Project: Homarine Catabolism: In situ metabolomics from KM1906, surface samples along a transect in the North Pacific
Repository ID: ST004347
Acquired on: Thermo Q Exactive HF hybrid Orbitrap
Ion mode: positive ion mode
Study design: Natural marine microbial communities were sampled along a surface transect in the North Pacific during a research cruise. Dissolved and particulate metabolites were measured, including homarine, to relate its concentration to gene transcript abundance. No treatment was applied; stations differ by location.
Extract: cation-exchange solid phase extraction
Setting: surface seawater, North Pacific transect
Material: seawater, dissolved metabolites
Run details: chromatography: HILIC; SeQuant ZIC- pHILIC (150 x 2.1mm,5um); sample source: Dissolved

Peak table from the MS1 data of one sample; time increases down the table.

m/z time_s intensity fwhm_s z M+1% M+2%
289.248 1196 1.7e4 19 - - -
447.925 1196 1.7e4 19 - - -
440.906 1196 1.7e4 17 - - -
176.962 1198 1.9e4 74 - - -
179.010 1198 1.8e4 17 - - -
311.945 1199 2.6e4 18 - - -
170.154 1199 1.7e4 32 - - -
161.999 1199 1.7e4 19 - - -
401.887 1200 4.7e4 99 - - -
298.909 1200 1.9e4 19 - - -
379.900 1200 1.7e4 20 - - -
340.268 1201 2.4e4 60 - - -
258.916 1201 2.0e4 10 - - -
210.196 1201 1.9e4 27 - - -
227.444 1202 2.2e4 8 - - -
111.081 1202 1.9e4 57 - - -
171.959 1202 1.9e4 61 - - -
178.903 1203 2.3e4 56 - - -
279.903 1203 2.3e4 95 - - -
100.040 1203 2.1e4 46 - - -
280.162 1203 2.1e4 15 - - -
353.935 1203 1.7e4 6 - - -
142.948 1204 1.2e5 206 - - -
218.984 1204 2.6e4 117 - - -
212.165 1204 1.7e4 12 - - -
236.898 1205 2.2e4 28 - - -
151.097 1205 2.1e4 80 - - -
411.056 1205 1.8e4 23 - - -
219.983 1205 1.8e4 31 - - -
424.263 1205 1.8e4 54 - - -
273.960 1206 3.0e4 105 - - -
195.974 1206 1.7e4 34 - - -
244.933 1206 3.0e4 7 - - -
172.116 1206 1.8e4 33 - - -
265.177 1206 1.8e4 11 - - -
136.950 1207 8.1e4 35 - - -
143.107 1207 2.2e4 122 - - -
280.899 1208 3.4e4 11 - - -
220.925 1209 8.9e4 191 - - -
258.916 1209 2.0e4 28 - - -
164.921 1210 5.0e4 203 - - -
73.077 1210 3.9e4 6 - - -
117.139 1210 2.1e4 5 - - -
117.066 1210 2.1e4 10 - - -
108.081 1210 2.0e4 21 - - -
179.010 1210 1.9e4 23 - - -
101.035 1210 1.8e4 52 - - -
91.030 1212 1.7e4 10 - - -
72.045 1213 1.7e4 31 - - -
112.062 1214 1.0e5 13 - - -
333.056 1214 2.1e4 59 - - -
213.077 1214 2.1e4 44 - - -
137.057 1214 2.1e4 11 - - -
234.116 1214 2.0e4 32 - - -
101.079 1214 1.8e4 21 - - -
215.164 1214 1.7e4 18 - - -
280.911 1215 1.8e4 9 - - -
93.045 1215 1.7e4 12 - - -
140.082 1216 2.5e4 76 - - -
69.045 1216 2.4e4 30 - - -
148.112 1216 2.2e4 91 - - -
70.041 1216 1.9e4 20 - - -
370.982 1217 2.5e4 48 - - -
256.984 1217 2.3e4 136 - - -
85.077 1218 6.3e4 10 - - -
103.087 1218 4.7e4 5 - - -
274.994 1218 2.3e4 67 - - -
298.902 1218 2.0e4 20 - - -
96.958 1219 1.1e5 155 - - -
316.188 1219 2.0e4 116 - - -
97.051 1219 1.9e4 13 - - -
77.039 1219 6.0e4 58 - - -
124.043 1219 2.9e4 15 - - -
198.950 1219 2.2e4 92 - - -
213.160 1219 1.9e4 27 - - -
100.025 1220 2.5e4 60 - - -
230.916 1221 3.1e4 118 - - -
280.984 1221 1.9e4 46 - - -
183.975 1221 1.8e4 7 - - -
214.902 1222 2.0e4 166 - - -
352.921 1223 1.7e4 32 - - -
233.967 1224 1.9e4 37 - - -
239.932 1225 2.4e4 9 - - -
207.018 1225 1.8e4 46 - - -
227.439 1226 2.3e4 25 - - -
67.042 1226 2.2e4 42 - - -
136.950 1228 6.6e4 7 - - -
506.852 1228 2.0e4 44 - - -
334.090 1228 1.9e4 34 - - -
104.107 1228 1.9e4 56 - - -
128.082 1229 2.0e4 181 - - -
111.039 1231 1.7e4 22 - - -
108.081 1231 1.7e4 24 - - -
218.936 1232 7.6e4 191 - - -
351.937 1232 6.1e4 135 - - -
440.876 1232 1.8e4 7 - - -
182.027 1232 1.7e4 8 - - -
219.983 1233 2.5e4 83 - - -
380.874 1233 1.7e4 20 - - -
164.971 1234 1.8e4 36 - - -
169.086 1234 1.7e4 8 - - -
227.435 1237 1.9e4 9 - - -
198.001 1239 4.6e4 85 - - -
333.056 1239 1.9e4 9 - - -
374.903 1241 7.9e4 111 - - -
183.102 1241 1.8e4 26 - - -
143.011 1241 1.8e4 73 - - -
274.944 1242 2.0e4 118 - - -
322.867 1242 1.7e4 87 - - -
73.077 1242 1.7e4 10 - - -
440.876 1242 1.7e4 9 - - -
173.081 1243 1.7e4 8 - - -
502.880 1246 2.4e4 66 - - -
82.014 1246 1.9e4 47 - - -
210.930 1246 1.8e4 34 - - -
420.332 1248 2.2e4 35 - - -
218.984 1248 1.9e4 21 - - -
124.043 1248 1.8e4 7 - - -
522.824 1248 1.8e4 26 - - -
375.902 1248 1.7e4 7 - - -
208.939 1249 1.9e4 7 - - -
238.898 1251 2.1e4 84 - - -
419.893 1251 2.1e4 30 - - -
198.944 1252 1.7e4 10 - - -
256.984 1253 1.9e4 20 - - -
378.901 1254 4.6e4 169 - - -
124.041 1254 2.8e4 19 - - -
141.091 1254 2.8e4 24 - - -
128.093 1254 2.6e4 8 - - -
135.067 1254 2.4e4 67 - - -
298.902 1254 2.3e4 11 - - -
227.431 1254 2.2e4 14 - - -
171.102 1254 2.0e4 32 - - -
302.881 1254 1.9e4 11 - - -
108.056 1254 1.8e4 11 - - -
95.061 1255 9.6e4 20 - - -
97.040 1255 8.3e4 21 - - -
85.051 1255 7.6e4 6 - - -
96.056 1255 7.5e4 16 - - -
240.918 1255 6.9e4 178 - - -
96.045 1255 6.8e4 31 - - -
120.056 1255 6.5e4 7 - - -
69.045 1255 5.0e4 15 - - -
127.073 1255 3.8e4 18 - - -
159.022 1255 3.4e4 5 - - -
70.041 1255 3.3e4 17 - - -
106.065 1255 2.7e4 5 - - -
144.081 1255 2.7e4 8 - - -
97.051 1255 2.6e4 11 - - -
86.097 1255 2.5e4 23 - - -
101.079 1255 2.5e4 25 - - -
213.077 1255 2.5e4 19 - - -
462.147 1255 2.4e4 46 - - -
232.114 1255 2.3e4 8 - - -
287.179 1255 2.2e4 20 - - -
399.027 1255 2.0e4 26 - - -
482.837 1255 2.0e4 32 - - -
126.078 1255 1.9e4 4 - - -
125.096 1255 1.7e4 6 - - -
121.051 1255 1.7e4 7 - - -
136.950 1256 8.0e4 47 - - -
418.893 1256 5.4e4 150 - - -
438.842 1256 4.4e4 81 - - -
496.871 1256 2.5e4 64 - - -
255.116 1256 2.2e4 43 - - -
440.875 1256 1.9e4 43 - - -
230.140 1256 1.8e4 49 - - -
182.027 1256 1.7e4 37 - - -
242.907 1257 4.7e4 59 - - -
105.070 1257 1.9e4 22 - - -
325.897 1257 1.8e4 6 - - -
77.039 1258 6.5e4 49 - - -
186.185 1258 2.1e4 65 - - -
183.975 1258 1.9e4 31 - - -
335.978 1258 1.9e4 25 - - -
233.968 1258 1.7e4 11 - - -
214.902 1258 1.9e4 62 - - -
536.863 1259 3.8e4 68 - - -
227.426 1259 2.6e4 25 - - -
100.040 1259 2.3e4 58 - - -
84.045 1259 1.7e4 18 - - -
266.915 1259 1.7e4 38 - - -
124.041 1260 3.0e4 15 - - -
156.138 1260 2.3e4 45 - - -
182.165 1260 2.2e4 51 - - -
380.859 1260 2.0e4 41 - - -
148.112 1260 1.9e4 59 - - -
313.996 1260 1.8e4 17 - - -
300.885 1261 5.6e4 175 - - -
122.060 1261 2.0e4 28 - - -
369.134 1261 1.9e4 23 - - -
298.909 1261 1.8e4 14 - - -
492.324 1261 1.7e4 25 - - -
109.076 1262 2.1e4 65 - - -
297.960 1263 5.5e4 102 - - -
309.041 1263 2.1e4 20 - - -
180.904 1263 2.0e4 33 - - -
232.114 1263 1.9e4 41 - - -
334.090 1263 1.9e4 18 - - -
238.898 1264 1.9e4 26 - - -
111.081 1264 1.8e4 31 - - -
188.128 1264 1.8e4 16 - - -
131.162 1264 1.7e4 17 - - -
234.115 1266 2.1e4 6 - - -
158.117 1266 1.9e4 38 - - -
378.875 1268 2.4e4 55 - - -
191.128 1268 2.0e4 16 - - -
125.082 1268 1.9e4 40 - - -
159.149 1268 1.9e4 24 - - -
75.094 1268 1.8e4 17 - - -
259.916 1269 4.4e4 13 - - -
221.017 1269 2.6e4 51 - - -
414.836 1270 2.4e4 16 - - -
185.117 1270 2.1e4 36 - - -
178.903 1270 2.0e4 30 - - -
125.090 1270 1.8e4 52 - - -
104.107 1270 1.7e4 20 - - -
436.819 1270 2.7e4 19 - - -
514.796 1270 2.0e4 11 - - -
98.060 1270 1.8e4 35 - - -
420.332 1270 1.7e4 28 - - -
336.859 1271 4.8e4 14 - - -
340.862 1271 1.8e4 14 - - -
185.941 1272 2.8e4 19 - - -
338.859 1272 2.0e4 9 - - -
183.939 1273 3.4e4 14 - - -
358.841 1273 3.4e4 17 - - -
182.940 1273 2.1e4 17 - - -
108.081 1274 2.6e4 26 - - -
220.897 1274 2.2e4 22 - - -
309.041 1274 2.0e4 25 - - -
212.165 1274 1.8e4 58 - - -
84.064 1275 8.5e4 77 - - -
218.895 1275 3.7e4 45 - - -
226.967 1275 2.5e4 19 - - -
130.061 1275 2.1e4 101 - - -
246.923 1275 2.0e4 30 - - -
324.859 1275 2.0e4 18 - - -
258.882 1275 1.9e4 15 - - -
127.075 1275 1.8e4 98 - - -
337.860 1275 1.8e4 13 - - -
222.965 1276 4.5e4 18 - - -
280.864 1276 3.9e4 18 - - -
204.922 1276 2.3e4 49 - - -
153.077 1276 1.8e4 147 - - -
181.939 1277 7.5e4 20 - - -
320.857 1277 2.2e4 24 - - -
264.889 1277 2.1e4 74 - - -
188.942 1278 2.5e4 83 - - -
72.045 1278 1.8e4 17 - - -
122.060 1278 1.8e4 23 - - -
224.966 1278 1.7e4 14 - - -
125.096 1280 2.2e4 15 - - -
210.196 1281 1.8e4 6 - - -
113.060 1281 1.8e4 62 - - -
356.279 1282 1.7e4 15 - - -
266.915 1283 2.0e4 29 - - -
228.910 1284 2.3e4 54 - - -
165.068 1284 1.7e4 15 - - -
187.945 1284 2.2e4 69 - - -
157.122 1284 1.7e4 24 - - -
242.914 1286 2.6e4 83 - - -
128.082 1286 2.1e4 51 - - -
340.916 1286 2.0e4 29 - - -
159.149 1286 2.0e4 32 - - -
304.882 1286 1.7e4 16 - - -
204.913 1287 2.3e4 52 - - -
160.901 1287 2.2e4 58 - - -
340.268 1287 1.7e4 65 - - -
604.849 1288 1.9e4 22 - - -
265.177 1289 1.7e4 6 - - -
124.041 1290 2.2e4 17 - - -
230.140 1290 1.9e4 50 - - -
554.866 1290 1.8e4 19 - - -
188.128 1290 1.8e4 34 - - -
249.185 1290 1.8e4 26 - - -
608.840 1290 1.8e4 24 - - -
159.157 1290 1.8e4 15 - - -
99.075 1291 1.7e4 77 - - -
185.117 1291 1.7e4 15 - - -
236.922 1292 2.1e4 38 - - -
127.112 1292 1.8e4 27 - - -
89.060 1293 2.0e4 26 - - -
129.091 1293 1.7e4 13 - - -
77.039 1294 5.3e4 14 - - -
100.025 1294 1.8e4 20 - - -
332.869 1294 1.7e4 33 - - -
211.097 1296 2.2e4 67 - - -
268.902 1296 1.8e4 43 - - -
209.154 1296 1.8e4 24 - - -
586.819 1297 2.2e4 10 - - -
586.785 1297 1.9e4 19 - - -
172.116 1297 1.8e4 7 - - -
124.041 1298 2.2e4 8 - - -
103.087 1298 1.9e4 12 - - -
556.850 1300 1.7e4 14 - - -
128.093 1301 2.0e4 17 - - -
111.117 1301 1.7e4 26 - - -
139.075 1302 2.2e4 16 - - -
143.107 1302 1.8e4 13 - - -
239.128 1302 1.8e4 39 - - -
108.081 1304 2.4e4 23 - - -
777.796 1305 1.9e4 9 - - -
178.123 1305 1.9e4 21 - - -
586.786 1305 1.8e4 15 - - -
227.420 1306 2.8e4 30 - - -
124.041 1307 1.9e4 10 - - -
698.793 1308 2.4e4 27 - - -
215.164 1308 1.9e4 11 - - -
241.155 1309 2.3e4 40 - - -
67.042 1309 1.9e4 11 - - -
692.823 1310 2.2e4 36 - - -
658.775 1310 2.1e4 18 - - -
109.076 1310 1.8e4 16 - - -
354.994 1310 1.8e4 46 - - -
111.039 1311 2.0e4 10 - - -
185.117 1311 1.9e4 13 - - -
831.812 1312 2.3e4 15 - - -
693.814 1312 2.3e4 19 - - -
341.886 1312 2.1e4 19 - - -
839.797 1312 1.8e4 17 - - -
234.115 1312 1.7e4 8 - - -
559.855 1313 2.2e4 17 - - -
609.832 1313 2.0e4 11 - - -
608.841 1314 2.0e4 7 - - -
601.846 1315 2.9e4 24 - - -
524.813 1315 1.9e4 22 - - -
611.868 1316 2.0e4 23 - - -
227.417 1316 1.7e4 11 - - -
